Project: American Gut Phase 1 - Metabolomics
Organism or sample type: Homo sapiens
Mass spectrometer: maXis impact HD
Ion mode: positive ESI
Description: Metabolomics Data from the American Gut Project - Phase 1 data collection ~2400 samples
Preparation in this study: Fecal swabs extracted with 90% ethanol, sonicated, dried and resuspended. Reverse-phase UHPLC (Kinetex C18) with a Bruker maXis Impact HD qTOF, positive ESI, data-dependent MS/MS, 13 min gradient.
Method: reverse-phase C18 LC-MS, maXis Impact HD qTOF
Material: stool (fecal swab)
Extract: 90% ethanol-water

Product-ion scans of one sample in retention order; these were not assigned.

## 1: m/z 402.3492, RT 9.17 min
{84.091, 7}
{121.065, 17}
{136.050, 51}
{137.059, 197}
{138.066, 86}
{139.071, 10}
{149.060, 12}
{150.067, 31}
{151.074, 11}
{159.081, 14}
{163.074, 23}
{164.078, 10}
{177.091, 175}
{178.096, 17}
{191.108, 22}
{192.115, 12}
{400.361, 11}
{402.349, 1000}

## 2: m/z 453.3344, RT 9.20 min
{98.983, 151}
{147.115, 37}
{171.133, 40}
{173.148, 25}
{187.036, 647}
{188.042, 80}
{189.060, 44}
{199.173, 39}
{205.048, 101}
{254.281, 43}
{271.242, 31}
{331.257, 25}
{350.286, 37}
{355.712, 40}
{432.428, 35}
{433.347, 25}
{451.360, 52}
{453.330, 1000}

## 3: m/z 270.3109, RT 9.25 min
{133.099, 572}
{149.131, 829}
{186.105, 629}
{188.150, 1000}

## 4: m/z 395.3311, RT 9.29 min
{125.128, 41}
{127.050, 47}
{165.066, 39}
{178.168, 58}
{184.077, 69}
{215.186, 65}
{255.214, 41}
{255.239, 49}
{297.250, 52}
{307.238, 65}
{379.307, 43}
{393.207, 185}
{395.332, 1000}

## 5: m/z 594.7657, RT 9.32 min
{87.043, 178}
{117.089, 1000}
{175.132, 575}
{186.127, 438}
{195.149, 202}
{195.802, 161}
{215.145, 226}
{221.153, 195}
{233.178, 449}
{244.162, 274}
{273.182, 164}
{291.215, 226}
{308.297, 164}
{310.303, 247}
{352.243, 195}
{389.250, 192}
{577.573, 175}
{592.495, 325}

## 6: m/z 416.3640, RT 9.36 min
{87.063, 45}
{93.069, 39}
{119.084, 58}
{122.074, 74}
{132.059, 37}
{147.079, 59}
{150.068, 110}
{151.075, 1000}
{152.078, 116}
{162.069, 42}
{163.114, 53}
{177.089, 77}
{178.044, 41}
{179.102, 43}
{189.130, 62}
{191.106, 196}
{255.110, 51}
{416.365, 926}

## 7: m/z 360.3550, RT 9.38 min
{91.054, 726}
{177.089, 130}
{233.184, 137}
{241.008, 130}
{242.109, 137}
{256.250, 212}
{268.299, 1000}
{358.261, 137}

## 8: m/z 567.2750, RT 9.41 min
{87.044, 107}
{124.128, 116}
{157.120, 113}
{264.268, 220}
{279.209, 118}
{280.264, 182}
{281.295, 196}
{282.279, 501}
{283.282, 226}
{309.325, 251}
{310.310, 1000}
{311.312, 449}
{327.333, 143}
{438.344, 937}
{439.352, 444}
{564.500, 201}
{565.572, 793}
{567.274, 154}

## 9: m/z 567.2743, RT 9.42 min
{109.099, 148}
{264.268, 198}
{281.299, 208}
{282.279, 1000}
{283.279, 166}
{310.312, 655}
{311.299, 148}
{317.192, 73}
{327.336, 106}
{371.234, 75}
{438.253, 81}
{438.346, 655}
{439.347, 264}
{456.358, 81}
{550.515, 121}
{551.507, 114}
{565.509, 148}
{565.567, 551}

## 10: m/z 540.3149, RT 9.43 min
{235.009, 140}
{241.020, 133}
{250.999, 173}
{270.281, 450}
{272.259, 157}
{281.301, 133}
{282.277, 219}
{283.283, 297}
{481.278, 264}
{482.269, 224}
{499.283, 193}
{517.298, 366}
{524.504, 1000}
{525.500, 273}
{537.585, 479}
{538.539, 348}
{538.584, 137}
{540.316, 568}

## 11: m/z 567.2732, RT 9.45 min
{264.274, 123}
{281.293, 92}
{282.278, 586}
{283.287, 195}
{299.299, 174}
{310.311, 926}
{311.314, 233}
{313.269, 107}
{327.337, 181}
{438.347, 550}
{439.349, 143}
{447.430, 87}
{546.497, 105}
{550.533, 128}
{564.386, 107}
{564.498, 87}
{565.324, 110}
{565.570, 1000}

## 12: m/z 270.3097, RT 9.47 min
{85.100, 1000}
{105.070, 704}
{268.728, 778}

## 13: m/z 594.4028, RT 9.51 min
{87.045, 112}
{211.203, 45}
{227.200, 69}
{233.179, 87}
{246.168, 69}
{255.233, 68}
{258.160, 56}
{310.314, 96}
{311.301, 45}
{313.276, 175}
{334.240, 45}
{339.284, 108}
{353.272, 43}
{355.069, 54}
{409.403, 50}
{578.521, 69}
{592.534, 53}
{594.404, 1000}

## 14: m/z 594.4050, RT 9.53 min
{80.948, 82}
{117.068, 54}
{159.085, 52}
{185.120, 52}
{227.202, 67}
{239.234, 82}
{255.231, 82}
{283.259, 90}
{310.312, 54}
{313.276, 153}
{321.257, 58}
{329.231, 51}
{339.292, 126}
{356.065, 67}
{591.368, 54}
{591.920, 61}
{592.532, 109}
{594.401, 1000}

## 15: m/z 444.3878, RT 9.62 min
{81.071, 172}
{83.085, 178}
{95.084, 344}
{107.085, 167}
{119.082, 239}
{135.118, 206}
{159.115, 267}
{163.113, 194}
{165.092, 367}
{173.131, 194}
{229.197, 189}
{236.034, 222}
{307.298, 239}
{384.364, 189}
{441.312, 211}
{442.367, 261}
{442.847, 178}
{444.388, 1000}

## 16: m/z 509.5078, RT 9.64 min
{97.097, 68}
{117.089, 93}
{151.991, 98}
{163.109, 85}
{167.143, 68}
{177.109, 146}
{197.235, 93}
{207.168, 83}
{226.215, 111}
{240.268, 83}
{254.245, 704}
{271.276, 95}
{281.289, 146}
{282.279, 1000}
{309.329, 78}
{393.398, 70}
{429.441, 80}
{509.508, 621}

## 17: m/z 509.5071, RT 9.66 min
{87.045, 95}
{227.218, 86}
{243.236, 71}
{253.264, 142}
{254.249, 501}
{255.249, 77}
{256.251, 95}
{271.283, 154}
{272.263, 160}
{281.300, 285}
{282.279, 709}
{310.310, 166}
{451.117, 86}
{461.385, 83}
{489.299, 71}
{506.077, 125}
{507.331, 160}
{509.505, 1000}

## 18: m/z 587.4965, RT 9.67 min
{165.090, 70}
{199.172, 262}
{227.200, 1000}
{228.208, 81}
{230.212, 84}
{255.233, 760}
{283.266, 226}
{311.294, 130}
{319.261, 77}
{373.274, 81}
{395.400, 79}
{409.254, 81}
{431.205, 64}
{584.477, 72}
{585.408, 73}
{585.447, 114}
{585.495, 99}
{587.502, 158}

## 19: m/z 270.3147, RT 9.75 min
{135.114, 46}
{270.316, 1000}

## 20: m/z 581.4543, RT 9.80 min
{87.045, 114}
{121.084, 64}
{236.171, 74}
{236.239, 68}
{243.208, 62}
{270.278, 150}
{272.262, 112}
{312.209, 72}
{325.210, 110}
{328.282, 64}
{357.296, 76}
{524.513, 108}
{533.332, 80}
{537.424, 66}
{566.514, 88}
{578.470, 108}
{579.364, 60}
{581.454, 1000}

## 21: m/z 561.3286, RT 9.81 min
{121.102, 81}
{124.089, 70}
{148.130, 63}
{282.272, 175}
{284.294, 60}
{303.234, 258}
{304.233, 70}
{310.317, 70}
{457.285, 65}
{465.166, 72}
{513.441, 70}
{516.321, 67}
{543.483, 119}
{558.477, 68}
{559.385, 562}
{559.506, 70}
{559.539, 112}
{561.330, 1000}

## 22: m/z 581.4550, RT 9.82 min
{76.040, 38}
{95.086, 42}
{96.962, 36}
{268.257, 48}
{270.276, 61}
{280.286, 63}
{283.259, 48}
{298.308, 72}
{325.218, 93}
{326.218, 38}
{347.254, 36}
{525.516, 39}
{563.551, 35}
{566.561, 101}
{567.557, 43}
{579.257, 35}
{579.383, 53}
{581.455, 1000}

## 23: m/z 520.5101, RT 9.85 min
{149.052, 75}
{225.040, 108}
{252.270, 174}
{253.277, 105}
{264.270, 1000}
{265.277, 532}
{280.264, 90}
{282.280, 93}
{283.286, 168}
{284.292, 90}
{299.190, 96}
{479.322, 93}
{499.461, 72}
{502.501, 147}
{516.363, 66}
{517.350, 333}
{518.323, 102}
{520.515, 549}

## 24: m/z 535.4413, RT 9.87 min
{82.065, 26}
{95.090, 24}
{121.099, 55}
{131.090, 25}
{185.130, 25}
{236.238, 46}
{237.220, 27}
{247.244, 29}
{252.270, 113}
{256.262, 48}
{264.268, 1000}
{265.271, 118}
{282.277, 203}
{283.285, 27}
{502.488, 68}
{514.432, 27}
{520.507, 787}
{521.510, 51}

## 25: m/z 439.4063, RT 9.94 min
{80.952, 78}
{87.045, 78}
{98.984, 418}
{167.080, 108}
{175.131, 97}
{199.148, 81}
{199.178, 102}
{201.161, 92}
{203.119, 76}
{259.236, 67}
{311.280, 86}
{377.203, 67}
{380.177, 92}
{395.059, 67}
{397.371, 84}
{437.191, 181}
{437.239, 380}
{439.406, 1000}

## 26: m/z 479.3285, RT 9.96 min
{87.042, 552}
{95.086, 842}
{97.101, 500}
{98.982, 816}
{165.089, 605}
{197.190, 579}
{208.093, 579}
{217.088, 1000}
{231.164, 631}
{267.145, 842}
{276.242, 948}
{311.292, 552}
{421.171, 684}
{433.234, 500}
{435.343, 605}
{462.415, 789}
{477.294, 842}
{477.346, 605}

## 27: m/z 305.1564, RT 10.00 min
{169.141, 47}
{244.184, 64}
{263.035, 75}
{265.737, 44}
{287.201, 80}
{303.141, 160}
{303.271, 50}
{305.157, 1000}

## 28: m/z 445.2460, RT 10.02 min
{85.101, 41}
{97.097, 49}
{139.078, 41}
{219.179, 43}
{219.207, 38}
{341.186, 138}
{362.971, 56}
{371.216, 26}
{387.202, 33}
{399.224, 87}
{425.220, 30}
{442.415, 39}
{443.296, 219}
{443.333, 215}
{445.240, 1000}

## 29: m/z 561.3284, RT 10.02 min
{124.086, 61}
{133.086, 49}
{133.098, 63}
{192.149, 56}
{222.132, 49}
{299.296, 49}
{310.315, 65}
{313.201, 51}
{345.196, 54}
{495.300, 51}
{503.464, 54}
{515.315, 110}
{533.271, 53}
{545.460, 51}
{559.300, 51}
{559.381, 1000}
{559.474, 54}
{559.518, 229}

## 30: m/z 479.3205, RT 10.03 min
{98.984, 667}
{110.114, 110}
{138.133, 69}
{257.184, 113}
{292.155, 64}
{361.230, 46}
{431.086, 75}
{435.349, 72}
{460.369, 55}
{476.473, 49}
{477.271, 72}
{477.396, 72}
{479.326, 1000}

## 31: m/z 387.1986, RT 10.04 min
{171.081, 64}
{185.090, 58}
{234.868, 90}
{235.211, 75}
{244.830, 64}
{284.158, 101}
{297.336, 136}
{341.195, 153}
{342.192, 87}
{371.216, 61}
{383.908, 52}
{385.217, 72}
{385.258, 616}
{385.290, 205}
{385.350, 55}
{387.197, 1000}

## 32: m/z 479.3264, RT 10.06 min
{83.085, 56}
{98.983, 122}
{137.092, 48}
{140.025, 61}
{150.052, 99}
{157.100, 84}
{177.090, 53}
{256.127, 58}
{266.169, 94}
{267.172, 63}
{311.132, 111}
{311.983, 81}
{317.202, 66}
{408.944, 73}
{419.320, 58}
{476.429, 48}
{477.253, 111}
{479.325, 1000}

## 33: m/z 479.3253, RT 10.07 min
{98.984, 118}
{124.938, 170}
{159.114, 64}
{179.176, 84}
{205.083, 44}
{227.198, 59}
{251.004, 61}
{267.173, 86}
{311.136, 133}
{410.050, 84}
{420.944, 52}
{435.366, 103}
{476.406, 74}
{477.218, 49}
{477.250, 64}
{477.325, 59}
{477.518, 71}
{479.322, 1000}

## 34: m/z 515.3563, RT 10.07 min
{105.064, 36}
{119.083, 40}
{165.084, 44}
{256.258, 36}
{257.265, 35}
{274.184, 40}
{350.941, 51}
{361.309, 59}
{397.322, 35}
{444.805, 40}
{455.270, 43}
{472.989, 36}
{474.210, 40}
{495.330, 56}
{512.503, 160}
{513.357, 91}
{513.450, 59}
{515.356, 1000}

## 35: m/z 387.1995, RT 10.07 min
{90.979, 63}
{196.804, 58}
{259.253, 37}
{261.038, 71}
{316.980, 34}
{341.196, 107}
{342.380, 41}
{344.050, 56}
{351.032, 30}
{385.255, 252}
{385.363, 37}
{387.201, 1000}

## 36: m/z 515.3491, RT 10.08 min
{171.137, 39}
{175.146, 44}
{178.117, 64}
{181.946, 38}
{182.062, 38}
{221.149, 44}
{271.235, 47}
{283.250, 38}
{285.175, 41}
{295.228, 43}
{446.028, 69}
{471.313, 47}
{513.281, 52}
{513.320, 65}
{513.360, 46}
{513.399, 62}
{513.507, 97}
{515.350, 1000}

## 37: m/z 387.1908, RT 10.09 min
{122.040, 37}
{131.088, 38}
{163.151, 23}
{177.113, 33}
{177.162, 78}
{258.225, 29}
{261.246, 34}
{296.326, 64}
{341.162, 29}
{341.195, 30}
{371.222, 37}
{385.209, 59}
{385.253, 252}
{385.286, 137}
{385.342, 27}
{385.391, 31}
{385.661, 26}
{387.196, 1000}

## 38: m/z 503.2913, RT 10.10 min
{108.094, 537}
{117.087, 463}
{119.083, 444}
{132.085, 444}
{163.063, 481}
{177.079, 407}
{249.145, 407}
{273.267, 1000}
{309.228, 463}
{354.222, 555}
{457.269, 444}
{458.279, 481}
{464.992, 444}
{494.419, 463}
{500.449, 630}
{501.015, 593}
{501.306, 796}
{501.374, 833}

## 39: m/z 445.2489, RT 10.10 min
{165.091, 171}
{206.121, 98}
{225.037, 88}
{255.207, 117}
{293.192, 185}
{295.188, 117}
{325.204, 122}
{348.201, 102}
{366.143, 151}
{399.230, 161}
{400.219, 107}
{427.354, 234}
{443.316, 1000}

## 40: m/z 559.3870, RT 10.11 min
{87.046, 83}
{174.138, 52}
{187.153, 58}
{231.136, 41}
{239.181, 42}
{253.198, 42}
{268.093, 45}
{284.280, 47}
{311.294, 45}
{312.286, 50}
{363.257, 42}
{401.215, 41}
{507.751, 50}
{515.341, 52}
{556.395, 58}
{557.386, 96}
{557.511, 78}
{559.379, 1000}

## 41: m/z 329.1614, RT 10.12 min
{91.981, 371}
{259.243, 532}
{284.157, 500}
{285.229, 484}
{327.204, 1000}
{327.334, 419}
{327.379, 371}

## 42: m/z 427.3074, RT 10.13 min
{83.087, 57}
{101.071, 61}
{145.102, 59}
{165.092, 32}
{177.123, 55}
{186.169, 31}
{225.044, 34}
{308.993, 52}
{336.331, 74}
{363.860, 59}
{401.323, 32}
{425.213, 135}
{425.267, 31}
{425.310, 34}
{425.500, 36}
{427.305, 1000}

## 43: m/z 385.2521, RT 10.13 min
{109.099, 256}
{139.054, 152}
{173.111, 192}
{275.274, 160}
{337.236, 176}
{338.346, 384}
{339.346, 192}
{341.193, 216}
{342.208, 216}
{367.380, 272}
{369.271, 216}
{371.231, 176}
{383.218, 232}
{383.277, 1000}
{383.737, 176}

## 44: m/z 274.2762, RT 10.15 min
{95.082, 83}
{123.115, 73}
{135.117, 67}
{250.140, 49}
{256.258, 65}
{257.261, 67}
{274.273, 1000}

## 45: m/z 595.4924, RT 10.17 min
{155.083, 62}
{165.094, 62}
{173.131, 97}
{200.144, 133}
{227.195, 67}
{261.187, 90}
{273.188, 74}
{296.293, 64}
{310.308, 108}
{313.278, 85}
{330.258, 87}
{345.192, 85}
{510.262, 97}
{553.457, 77}
{592.527, 64}
{593.346, 67}
{593.510, 172}
{595.487, 1000}

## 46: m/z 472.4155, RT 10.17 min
{98.983, 170}
{99.081, 128}
{165.071, 149}
{188.153, 184}
{216.186, 262}
{231.166, 121}
{330.158, 170}
{332.288, 135}
{341.148, 142}
{381.796, 121}
{395.373, 277}
{396.374, 199}
{398.372, 128}
{425.369, 163}
{454.426, 128}
{469.200, 227}
{470.404, 291}
{472.415, 1000}

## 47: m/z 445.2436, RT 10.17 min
{87.044, 56}
{91.055, 57}
{155.144, 72}
{157.098, 47}
{180.103, 39}
{184.208, 30}
{341.199, 34}
{353.231, 88}
{359.027, 43}
{399.233, 219}
{400.372, 59}
{428.368, 30}
{442.320, 32}
{443.303, 188}
{443.331, 163}
{443.398, 30}
{445.244, 1000}

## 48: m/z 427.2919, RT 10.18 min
{150.136, 260}
{165.093, 1000}
{175.107, 274}
{177.127, 260}
{205.124, 274}
{223.163, 384}
{244.284, 315}
{245.225, 302}
{258.120, 329}
{313.364, 274}
{361.133, 329}
{398.048, 439}
{408.763, 219}
{425.489, 315}

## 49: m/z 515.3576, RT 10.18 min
{138.995, 42}
{155.008, 39}
{228.194, 40}
{229.215, 36}
{238.220, 39}
{239.157, 47}
{283.251, 67}
{284.260, 40}
{327.189, 48}
{375.291, 43}
{452.753, 45}
{472.441, 39}
{510.871, 37}
{512.473, 118}
{512.504, 113}
{513.316, 56}
{513.436, 95}
{515.355, 1000}

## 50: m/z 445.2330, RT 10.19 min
{81.937, 322}
{167.071, 278}
{169.043, 287}
{201.165, 174}
{217.149, 191}
{225.040, 165}
{307.300, 183}
{345.294, 261}
{399.236, 1000}
{400.233, 148}
{416.813, 304}
{427.356, 348}
{443.167, 148}
{443.311, 887}

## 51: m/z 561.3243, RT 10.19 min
{126.068, 57}
{201.156, 55}
{225.046, 40}
{252.269, 37}
{262.253, 43}
{267.288, 37}
{309.099, 70}
{331.105, 55}
{457.280, 77}
{469.316, 80}
{515.312, 68}
{542.412, 40}
{558.364, 53}
{558.497, 40}
{559.379, 825}
{559.519, 289}
{559.638, 40}
{561.327, 1000}

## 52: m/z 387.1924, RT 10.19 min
{91.053, 54}
{136.121, 56}
{179.180, 54}
{296.330, 100}
{299.151, 61}
{309.246, 61}
{341.191, 82}
{342.190, 84}
{366.744, 87}
{385.152, 54}
{385.258, 310}
{385.296, 202}
{385.366, 54}
{387.197, 1000}

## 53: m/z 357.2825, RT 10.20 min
{123.104, 199}
{145.099, 159}
{161.134, 192}
{175.142, 159}
{177.122, 152}
{181.099, 172}
{189.132, 258}
{207.134, 556}
{215.177, 179}
{221.160, 225}
{248.165, 152}
{261.186, 324}
{311.167, 179}
{338.312, 166}
{339.346, 205}
{355.218, 212}
{355.246, 1000}
{355.284, 523}

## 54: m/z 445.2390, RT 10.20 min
{137.131, 44}
{173.097, 55}
{258.114, 55}
{341.191, 71}
{357.197, 35}
{386.050, 44}
{399.242, 117}
{404.982, 37}
{418.996, 40}
{420.377, 51}
{423.771, 40}
{426.296, 44}
{427.356, 48}
{427.386, 40}
{428.290, 40}
{443.193, 40}
{443.306, 252}
{445.242, 1000}

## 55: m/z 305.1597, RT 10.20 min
{164.076, 88}
{172.099, 83}
{175.094, 74}
{223.124, 47}
{303.136, 47}
{303.305, 138}
{305.155, 1000}

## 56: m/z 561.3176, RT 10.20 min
{89.048, 52}
{91.048, 48}
{119.084, 57}
{124.084, 52}
{183.065, 46}
{236.147, 44}
{282.275, 41}
{310.314, 41}
{457.267, 46}
{495.294, 46}
{515.326, 104}
{516.304, 43}
{558.416, 67}
{558.542, 50}
{559.008, 52}
{559.377, 910}
{559.522, 174}
{561.322, 1000}

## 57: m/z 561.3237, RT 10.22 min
{95.086, 85}
{98.104, 43}
{125.060, 36}
{165.082, 46}
{240.267, 42}
{264.801, 49}
{267.218, 36}
{282.277, 36}
{310.307, 71}
{327.341, 36}
{462.457, 38}
{515.323, 84}
{516.326, 36}
{517.326, 39}
{559.382, 1000}
{559.481, 67}
{559.524, 119}
{561.323, 660}

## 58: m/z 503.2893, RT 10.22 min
{116.993, 27}
{212.120, 48}
{232.124, 59}
{235.143, 39}
{293.324, 51}
{340.284, 33}
{353.236, 30}
{357.168, 29}
{399.233, 50}
{400.226, 39}
{401.309, 35}
{444.331, 42}
{457.275, 103}
{488.295, 30}
{501.303, 36}
{501.338, 51}
{501.377, 39}
{503.283, 1000}

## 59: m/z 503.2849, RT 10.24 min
{103.076, 49}
{222.154, 74}
{255.233, 41}
{369.231, 33}
{399.260, 80}
{420.804, 35}
{457.265, 136}
{458.258, 41}
{459.291, 45}
{473.396, 41}
{494.888, 31}
{500.362, 35}
{501.332, 263}
{501.453, 35}
{501.500, 37}
{503.285, 1000}

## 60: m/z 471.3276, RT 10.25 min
{95.081, 58}
{133.086, 60}
{138.090, 60}
{171.124, 69}
{186.085, 46}
{253.200, 48}
{304.973, 58}
{348.233, 78}
{410.176, 53}
{424.353, 71}
{452.392, 46}
{468.539, 71}
{469.333, 69}
{471.332, 1000}

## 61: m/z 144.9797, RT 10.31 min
{121.966, 1000}
{123.961, 22}
{131.961, 182}
{144.980, 255}

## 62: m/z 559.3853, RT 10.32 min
{87.042, 171}
{89.062, 91}
{123.114, 71}
{139.068, 60}
{186.124, 111}
{245.221, 58}
{256.218, 71}
{263.240, 81}
{267.172, 55}
{281.247, 55}
{311.291, 91}
{433.849, 78}
{514.383, 88}
{515.312, 242}
{556.370, 136}
{556.486, 58}
{557.405, 121}
{559.382, 1000}

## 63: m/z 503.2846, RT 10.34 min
{90.975, 32}
{97.097, 32}
{147.122, 62}
{178.133, 41}
{289.184, 41}
{302.170, 73}
{399.237, 47}
{411.271, 53}
{447.239, 34}
{456.319, 49}
{457.287, 83}
{490.550, 43}
{501.005, 38}
{501.319, 107}
{501.357, 107}
{503.282, 1000}

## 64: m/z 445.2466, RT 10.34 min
{81.071, 291}
{123.113, 137}
{140.044, 385}
{151.148, 179}
{166.095, 325}
{299.147, 214}
{357.186, 137}
{375.375, 162}
{399.234, 265}
{400.237, 222}
{443.295, 1000}
{443.332, 615}

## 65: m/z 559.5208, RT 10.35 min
{87.044, 121}
{133.097, 83}
{171.134, 78}
{191.124, 83}
{263.234, 88}
{326.088, 95}
{326.303, 80}
{380.845, 90}
{400.244, 80}
{457.290, 83}
{458.823, 88}
{463.734, 101}
{473.266, 113}
{516.314, 80}
{556.534, 138}
{557.406, 151}
{557.665, 83}
{559.516, 1000}

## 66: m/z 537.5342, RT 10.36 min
{88.045, 42}
{95.085, 42}
{117.065, 50}
{164.156, 47}
{281.251, 44}
{281.293, 67}
{282.037, 52}
{282.280, 1000}
{283.281, 168}
{299.304, 223}
{300.312, 44}
{311.278, 57}
{338.286, 50}
{345.237, 57}
{419.236, 46}
{471.791, 57}
{535.323, 112}
{537.542, 503}

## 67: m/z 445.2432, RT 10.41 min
{97.049, 55}
{147.071, 43}
{165.091, 59}
{193.146, 53}
{341.181, 39}
{341.203, 59}
{398.964, 39}
{399.240, 126}
{400.251, 75}
{429.076, 66}
{442.395, 73}
{443.292, 217}
{445.241, 1000}

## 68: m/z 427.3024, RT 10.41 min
{163.076, 81}
{229.922, 74}
{230.229, 124}
{259.128, 74}
{286.015, 79}
{355.020, 43}
{383.306, 66}
{427.303, 1000}

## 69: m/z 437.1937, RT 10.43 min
{87.042, 52}
{98.984, 1000}
{116.996, 54}
{121.100, 52}
{203.139, 94}
{216.101, 57}
{227.201, 64}
{255.182, 62}
{271.321, 49}
{354.780, 97}
{435.197, 40}
{435.233, 126}

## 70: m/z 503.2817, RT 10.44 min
{168.074, 46}
{190.170, 50}
{367.036, 40}
{367.272, 56}
{399.234, 105}
{400.245, 56}
{419.942, 46}
{437.233, 42}
{439.954, 44}
{457.282, 266}
{458.282, 54}
{483.427, 44}
{499.033, 48}
{500.454, 48}
{501.183, 75}
{501.290, 46}
{501.340, 103}
{503.282, 1000}

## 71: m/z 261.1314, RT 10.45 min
{120.084, 52}
{161.431, 112}
{244.129, 73}
{261.130, 1000}

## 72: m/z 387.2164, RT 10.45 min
{91.048, 357}
{109.094, 202}
{131.088, 190}
{283.157, 500}
{285.166, 274}
{341.195, 1000}
{383.272, 286}
{385.205, 214}
{385.268, 488}

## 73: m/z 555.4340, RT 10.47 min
{115.918, 324}
{161.080, 315}
{271.237, 243}
{287.194, 1000}
{288.204, 261}
{295.141, 270}
{311.290, 252}
{313.193, 261}
{327.195, 432}
{329.138, 324}
{360.823, 342}
{535.538, 297}
{536.563, 315}
{553.366, 450}
{553.417, 243}
{553.453, 369}
{553.854, 585}
{555.432, 892}

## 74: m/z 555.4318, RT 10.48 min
{87.043, 255}
{203.125, 496}
{219.179, 170}
{263.188, 199}
{273.254, 199}
{287.195, 809}
{297.071, 170}
{465.395, 262}
{509.406, 184}
{522.307, 184}
{536.525, 319}
{552.253, 170}
{552.952, 199}
{553.354, 177}
{553.469, 404}
{553.560, 177}
{553.792, 184}
{555.436, 1000}
